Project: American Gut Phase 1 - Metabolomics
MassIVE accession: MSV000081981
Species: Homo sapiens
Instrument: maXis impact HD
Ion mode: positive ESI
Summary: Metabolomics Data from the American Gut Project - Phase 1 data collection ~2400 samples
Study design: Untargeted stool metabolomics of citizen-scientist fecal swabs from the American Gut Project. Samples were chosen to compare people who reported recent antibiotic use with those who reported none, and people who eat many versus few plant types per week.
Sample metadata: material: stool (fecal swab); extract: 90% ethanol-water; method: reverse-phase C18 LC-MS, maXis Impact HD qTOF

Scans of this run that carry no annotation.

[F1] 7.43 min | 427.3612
427.3562|999
233.1558|535
411.3629|475
410.3063|440
382.3125|416
425.3426|416
167.1037|392
205.1229|392
191.1058|381
269.1897|357
200.1152|345
231.1747|345
109.1038|321
138.0922|321
107.0863|309
114.1000|297
164.0835|297
284.8158|297
117.0929|285
329.1876|285
394.3661|285
121.1043|262
149.0961|262
188.0812|262
283.1139|262
393.3580|262
410.4415|262
425.2642|262
425.2914|262
183.1178|250
425.1825|250
173.0967|238
192.1087|238
165.0951|226
159.1203|214
175.1105|214

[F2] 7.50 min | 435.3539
98.9858|999
373.2847|158
433.3316|152
85.1022|100
135.1196|90
177.1251|90
191.1777|90
418.3283|86
393.3044|79
213.0063|76
207.1023|72
333.2595|72
147.1143|55

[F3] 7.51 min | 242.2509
242.2506|999
98.1475|50
184.8903|50

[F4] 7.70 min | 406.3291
406.3330|999
347.1677|143
241.0425|123
239.0418|115
391.3462|97
346.2827|94
223.1392|86
361.3329|78
167.0186|76
264.0083|76
159.1172|73
216.0506|73
242.1620|73
259.0829|73
358.3180|73
365.1652|70
245.1088|68
274.0880|68
369.2590|63
143.0845|57
387.1500|57
398.1693|57
89.0549|55
372.8087|55
225.1592|52
283.2566|52
142.1186|50
377.2329|44
111.1161|42
215.0596|42
359.1998|42

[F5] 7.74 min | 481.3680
479.3398|999
310.3065|702
205.1136|640
479.2914|515
97.1045|484
164.1125|468
400.3502|468
182.1967|452
125.0970|406
396.3088|406
91.0755|390
187.0792|390
323.9693|390
373.1051|390
391.1953|390
367.3329|375
409.2544|375
439.3061|375
141.0896|359
250.1003|343
83.0884|328
139.0137|328
180.1111|328
440.1145|312
447.3707|296
478.3263|296
261.0694|281
355.2164|281
477.0220|281
267.1696|265
435.2634|265
445.3625|265
464.2894|265
332.2908|250
401.2474|250

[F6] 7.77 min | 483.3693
483.3670|999
481.3574|386
171.1033|107
97.1022|103
125.0991|90
445.3828|88
123.0456|78
179.0747|70
107.0843|68
181.1181|60
189.1143|60
242.2857|60
398.6557|58
403.8431|58
408.3444|58
98.1049|55
287.2844|55
292.2791|53
109.1030|51
191.1877|51
270.9260|51
303.2310|51
346.9877|49
481.1927|49
253.2511|47
342.9883|45
395.3500|45
197.0748|43
245.1385|43
480.3235|43
246.2341|41
227.1235|39
101.0720|37
309.9071|37
481.3020|37
353.3116|31

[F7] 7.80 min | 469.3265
469.3275|999
187.0379|374
205.0913|92
188.0424|82
466.5287|77
159.1015|61
179.1765|56
133.1041|53
268.1252|49
327.2803|49
423.2561|49
451.3177|48
466.3708|48
467.5467|44
225.1449|41
467.2178|41
271.1467|39
405.8253|39
216.1893|37
341.3083|36
455.3775|36
353.2457|34
205.0459|31
347.2168|31
466.3382|31
408.3785|29
467.3099|29
402.1216|27
431.1622|27

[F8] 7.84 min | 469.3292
469.3256|999
187.0361|317
466.5440|181
467.5214|159
239.1433|134
133.0886|99
409.3434|89
167.0596|79
175.0004|77
369.2639|77
331.7865|74
141.1287|72
307.2844|72
422.1480|72
439.2549|72
135.1139|69
413.3416|69
323.1938|59
255.1159|55
389.3525|55
237.1538|52
163.1483|50
466.3030|50
188.0352|47
251.1810|47
406.3732|47
379.3216|45
228.0639|42
395.3242|42

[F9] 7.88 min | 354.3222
331.3035|999
354.3183|465
313.2906|283
332.3062|279
77.0065|178
147.0851|146
99.0631|113
83.0843|93
118.0743|89
323.1720|87
273.1504|85
349.3177|81
167.1184|79
314.2932|73
95.0188|69
131.0896|69
303.2668|67
337.3030|65
75.0276|63
245.1962|63
79.0209|59
95.0900|57
181.1611|57
100.1137|55
296.2899|53
103.0570|51
181.1365|51
99.1195|49
121.0707|49
145.1075|49
181.1815|49
336.3636|47
135.0834|44
352.3019|44
210.0348|42
230.1435|42

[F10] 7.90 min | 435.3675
98.9843|999
151.0755|311
433.2975|120
133.0997|87
176.0891|78
192.1098|78
191.0940|72
433.3401|65
255.1786|63
96.0837|61
152.0794|61
327.2369|59
167.0824|57
300.0923|57
119.0860|55
143.0727|55
267.1753|55
241.2210|53
279.2024|53
369.3491|53
172.0891|51
221.1528|47
95.0877|46
129.1268|46
116.9877|44
230.1309|44
213.0099|42
414.3439|42
414.3797|42
135.0829|40
174.1316|40
242.1469|40
199.0063|38
410.2965|38
419.3446|38
147.1170|36

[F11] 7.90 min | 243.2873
243.2871|999
85.1041|734
229.8893|122

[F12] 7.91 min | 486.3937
486.3969|999
320.9135|136
365.2902|119
150.1327|112
200.1247|112
362.3167|105
465.3690|102
161.0972|99
213.1267|99
415.3372|95
81.0710|92
469.0851|85
112.1125|82
297.2554|82
421.2152|82
469.3849|78
181.9507|75
184.1609|75
484.3744|75
95.0869|71
305.2823|68
283.2643|65
377.1602|65
133.0865|61
151.1102|61
313.2679|61
470.2459|61
467.3695|58
471.3452|58

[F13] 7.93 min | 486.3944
486.3970|999
199.1427|117
484.3885|111
137.1107|94
465.3857|94
456.8655|91
325.2268|88
175.1437|83
295.2357|83
171.1066|77
214.1241|71
112.0482|68
185.0949|68
202.0836|66
377.1834|66
308.1389|63
440.8022|63
154.1214|60
185.1464|60
196.1460|54
184.8888|51
277.0944|51
433.2427|51
469.3661|51
285.8017|49

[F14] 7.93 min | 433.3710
98.9857|999
151.0744|705
191.1109|237
433.3695|203
414.3430|171
213.0063|114
413.3500|109
413.3916|105
165.9886|93
349.2324|91
172.9987|86
157.1237|75
179.1753|75
198.9955|75
328.2732|75
233.2279|73
85.1020|68
95.0767|68
105.0736|68
150.0650|66
116.9970|64
281.1459|64
416.1614|64
197.0233|61
231.1368|61
287.1984|59
173.1361|57
164.0771|52
125.1309|50
189.1247|50
191.0847|50
198.9646|50
413.9000|50
178.0975|48
201.1127|48
210.9929|48

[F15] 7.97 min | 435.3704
98.9851|999
151.0770|230
315.2166|63
317.2349|50
85.0673|48
415.3506|47
141.0777|45
119.0871|44
229.1020|44
432.3702|44
89.0611|42
165.0939|36
194.9432|36
197.9804|36
433.3015|35
178.9979|33
210.9929|33
198.9963|32
213.0168|32
410.2470|32
116.9949|29
133.0638|29
373.8009|29
433.3322|29
281.1264|27

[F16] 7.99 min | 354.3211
331.3021|999
354.3197|412
313.2937|229
99.0612|147
77.0067|127
332.3062|122
131.0885|113
244.7723|102
339.4147|100
127.0886|88
329.2844|75
148.0928|72
338.3376|70
253.2877|66
147.0885|63
98.0512|61
313.2617|61
314.3101|59
336.2805|59
81.0707|57
333.3073|54
135.1178|50
316.3037|50
75.0241|48
125.1318|48
145.1046|48
198.1817|48
295.0924|48
331.8133|48
163.1470|43
79.0234|41
228.1863|41
326.9150|41
349.3145|41

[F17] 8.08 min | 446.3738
427.3599|999
165.0908|891
428.3632|491
429.3702|160
205.1200|125
166.0941|115
203.1112|106
446.3781|105
163.1170|98
213.1249|88
149.0987|83
179.1087|63
96.0947|62
191.1071|62
81.0716|60
164.0852|53
190.0985|53
217.1332|53
133.1002|51
177.0906|50
382.2667|47
399.3234|46
400.3263|45
107.0848|42
269.1914|42
139.1466|41
261.2328|41
359.2933|40
399.2528|40
175.0584|37
178.1288|37
190.1255|37
231.1394|37
261.2014|37
291.2112|37
352.7990|37

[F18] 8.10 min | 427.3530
165.0930|999
205.1268|272
191.1098|154
425.3389|151
137.0970|114
427.3479|96
409.3564|76
425.2909|73
412.3346|65
151.0820|56
275.2766|48
301.2704|48
179.1121|46
135.1190|45
168.1051|45
211.0750|45
391.3196|45
143.0708|43
143.0888|43
187.1507|43
247.1621|43
177.0931|41
339.3090|40
170.0865|38
166.0959|36
167.0983|36
324.2807|36
333.0829|36
411.2959|36
425.4508|35
249.1814|33
283.1645|33
381.2740|33
382.3462|33
400.3239|33
177.1654|31

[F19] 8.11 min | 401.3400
401.3437|999
384.3371|218
383.3417|162
219.1390|139
229.1525|139
245.2028|139
365.3204|136
399.2716|126
341.2838|122
259.2453|119
399.3109|116
110.1083|112
382.3861|109
197.1277|106
287.2362|99
399.2036|99
360.3210|89
159.1206|83
243.1789|79
381.3566|79
93.0724|76
275.1568|76
81.0710|73
95.0850|69
175.1472|69
165.0956|66
179.1420|66
201.1571|66
237.1686|66
203.1832|60
291.2754|60
380.3701|60
325.2894|53

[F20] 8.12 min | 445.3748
165.0916|999
427.3542|688
428.3651|190
445.3684|183
442.3731|138
205.1230|132
203.1120|120
166.0959|80
177.0926|79
443.3163|73
443.3876|70
219.1364|69
201.1232|66
175.1108|65
207.1731|62
429.3702|62
265.2279|58
189.0868|56
164.0785|52
165.1720|49
245.1519|48
119.0851|46
161.1325|46
162.1065|46
317.1483|46
122.0745|44
136.0894|44
137.0964|41
173.0987|39
187.1534|39
309.1372|39
143.0874|38
192.1837|38
137.1353|37
145.1061|37
184.9556|37

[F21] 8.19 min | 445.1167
165.0908|999
427.3538|409
428.3674|275
149.0959|142
443.3404|101
191.1070|87
360.0365|84
164.0874|80
177.0867|78
443.2957|78
343.0032|75
166.0986|72
189.0908|69
223.0675|67
231.1316|54
125.0646|52
203.1028|52
241.1637|52
225.0431|49
105.0622|48
117.0725|48
153.0583|48
401.3436|46
217.1210|45
167.0530|43
132.0633|42
133.1008|42
182.1522|42
201.0896|42
201.1250|42
111.1167|40
81.0701|39
428.1789|39
121.0994|38
171.1207|38
317.2600|38

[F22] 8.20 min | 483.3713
483.3680|999
255.2298|136
481.5566|96
481.3289|93
181.0829|85
467.4424|83
132.0271|80
480.3584|61
296.3292|59
410.8703|59
481.2716|59
282.2420|56
123.1013|53
201.0743|53
261.1116|53
481.2338|53
480.5495|48
233.1800|43
421.2640|43

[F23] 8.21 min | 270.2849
83.0844|999
252.2642|741
171.0908|580

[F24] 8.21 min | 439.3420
98.9831|999
437.3349|806
189.1664|662
119.0863|602
276.2645|602
149.1021|554
203.1920|554
197.1299|529
127.0839|481
121.1037|433
232.0107|433
95.0863|421
405.3434|409
437.1952|409
425.3915|373
283.2143|361
311.2483|361
421.3722|349
133.0991|337
137.0928|325
182.0940|325
369.3822|325
141.0954|313
185.1275|301
345.2521|301
189.1268|289
177.0889|277
183.0581|277
191.1846|277
315.1859|265
129.0680|241
107.0874|229
199.1479|229
212.2029|229
419.3928|217
163.1161|205

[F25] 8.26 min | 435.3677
98.9839|999
433.3004|213
433.3231|180
179.0076|153
435.3622|131
213.0042|96
415.2411|88
263.2349|83
116.9924|75
279.0951|70
230.9919|68
416.3733|66
297.2129|64
418.3857|61
171.0992|59
163.1469|57
270.1470|55
323.2794|55
371.1478|53
399.4585|53
173.1277|50
207.0657|50
258.2014|50
281.7458|50
286.0652|50
81.0681|48
260.9084|48
164.9881|46
417.2390|46
417.3029|46
214.0121|44
283.0868|44
267.1681|42
195.0759|39
295.0500|39
389.0453|37

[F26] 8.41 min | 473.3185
361.1937|999
473.3244|731
249.0672|584
417.2526|527
305.1307|450
306.1357|178
362.1959|165
418.2621|153
471.3291|125
250.0695|112
307.1353|76
147.1212|67
165.0763|59
173.0377|55
79.0570|46
363.1993|44
155.0289|43
361.3603|42
189.1309|41
419.2609|39
237.0715|38
360.1701|33
425.7400|33
200.8774|31
419.2357|31
127.1141|30
190.9032|30
157.1006|28
469.7777|28
87.1001|26
244.0539|26
303.1364|23
152.0411|22
471.2434|21

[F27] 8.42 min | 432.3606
191.1068|999
432.3615|771
98.9848|448
164.0822|286
151.0780|213
109.1025|115
203.1080|107
152.0817|90
415.3536|90
163.1101|87
176.0902|85
110.1023|79
430.2786|78
192.1091|75
189.0887|70
163.0755|67
123.0839|57
201.1329|52
246.1670|51
417.3722|51
414.3550|49
135.0813|48
193.1112|48
130.0810|45
385.3192|45
123.1145|44
262.1132|44
175.0804|42
222.2318|42
267.1732|42
183.0412|41
150.0702|40
204.1104|40
157.1004|38
194.9993|38
116.9903|37

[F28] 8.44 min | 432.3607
191.1069|999
432.3605|721
164.0833|359
98.9847|328
151.0764|118
192.1111|112
189.0915|108
414.3495|100
152.0828|60
163.1125|55
415.3534|54
165.0876|54
109.1042|49
81.0713|44
175.0752|44
163.0771|39
193.1212|39
218.1319|39
135.0811|36
190.0964|36
110.1055|33
399.3288|33
203.1071|31
116.9960|31
193.0847|30
180.9791|28
204.1077|28
99.0842|26
428.6520|24
178.9985|23
213.0147|23
285.1786|23
329.0034|23
164.9856|22
181.9774|21
387.2185|21

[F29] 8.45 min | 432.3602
191.1069|999
432.3611|997
98.9851|364
164.0830|198
192.1083|141
152.0827|128
189.0932|121
109.1028|96
414.3501|74
267.1744|63
198.9948|54
190.0987|48
135.0807|44
116.9964|43
165.1658|43
149.0599|42
165.0877|42
177.0923|42
161.0594|39
213.0052|39
133.1018|38
175.0811|36
430.3769|33
143.0924|32
163.0761|32
415.3486|31
205.1236|30
151.1479|28
246.1710|28
188.0906|28
194.9946|28
346.6636|28
412.3497|28
93.0707|27
133.0661|27
199.8380|27

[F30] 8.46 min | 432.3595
432.3622|999
191.1056|755
98.9852|428
152.0817|176
415.3568|149
164.0870|134
414.3420|126
151.0769|120
165.0887|92
145.1019|78
83.0879|68
189.0905|66
177.0942|53
127.1547|51
192.1134|51
97.1023|49
82.0754|46
161.0607|43
136.0876|42
416.3722|42
429.3318|42
249.2068|41
135.1131|40
194.9968|40
173.1008|39
266.8298|38
123.0804|36
198.0202|36
267.1763|36
358.2404|36
80.9686|35
175.0822|35
178.9970|35
295.3035|35
167.0698|34
216.9882|34

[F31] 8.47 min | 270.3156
270.3189|999
137.1327|110
210.2266|69

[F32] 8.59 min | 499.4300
160.0759|999
499.4272|591
161.0797|193
482.4028|186
123.1182|107
475.4045|100
161.1334|98
457.3432|98
497.3814|88
177.1309|81
152.9903|79
257.2336|79
392.2347|74
485.4233|72
79.0357|69
190.9093|69
289.1977|69
340.3609|69
250.0820|64
133.0685|57
496.2101|57
497.2686|57
275.1683|55
440.3570|52
484.3832|52
177.0999|50
247.0953|50
256.9618|50
155.1440|48
184.8868|48
203.1243|48
271.2404|48
98.9864|45
162.0826|45
201.0919|43
458.3534|43

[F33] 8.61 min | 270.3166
270.3191|999
123.0806|88
155.1876|63
151.1077|55
190.0987|53

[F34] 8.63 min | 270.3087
175.0954|999
228.1214|927

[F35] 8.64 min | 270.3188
253.0930|999
121.0647|962
202.1185|888
151.1482|814

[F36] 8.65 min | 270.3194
93.0700|999
213.1288|999
123.1192|799
125.1376|766
243.9468|599

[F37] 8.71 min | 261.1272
261.1305|999
229.0933|124
205.0652|91
151.1272|88
189.0830|80
206.1218|63
157.1857|61
197.0564|50
196.9312|47

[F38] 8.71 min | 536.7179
282.2784|999
281.2932|213
371.1730|166
195.8060|163
171.1014|160
117.0938|145
175.1301|136
320.2452|130
283.2810|120
198.9076|114
189.0946|108
137.1040|99
187.1606|89
99.0454|86
520.4385|86
163.1446|83
341.3123|80
371.0928|80
534.5081|80
240.2277|77
137.1311|74
161.0940|74
286.0048|74
355.1510|74
445.2450|74
119.1072|71
190.8917|71
225.0299|71
356.0765|71
485.2881|71
118.0957|68
207.0346|68
335.2161|65
501.3502|62
311.2912|59
289.2075|55

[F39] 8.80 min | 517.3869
515.3557|999
233.1192|264
150.1396|145
168.9232|145
190.9039|132
283.2604|132
377.2147|119
174.0473|113
165.0721|110
87.0449|106
410.8699|100
177.9874|93
500.4259|90
159.1143|84
493.5685|77
90.9726|71
299.0338|71
371.2412|71
421.1680|64
265.2655|61

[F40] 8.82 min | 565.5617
282.2794|999
310.3120|370
327.3354|346
309.3267|197
311.3104|184
281.2998|173
299.3174|163
233.1786|146
328.3364|139
562.3342|133
203.1861|130
364.2715|117
374.2250|115
312.3201|112
93.0721|107
79.0556|96
220.2617|93
547.5664|93
231.1026|91
563.3303|91
83.0839|88
299.2915|83
428.3242|83
522.9151|83
331.3115|80
401.2266|80
563.4098|80
165.0748|77
171.1121|77
460.3481|75
265.2508|72
311.1952|72
389.3267|72
550.5170|72
81.0706|69
153.0976|69
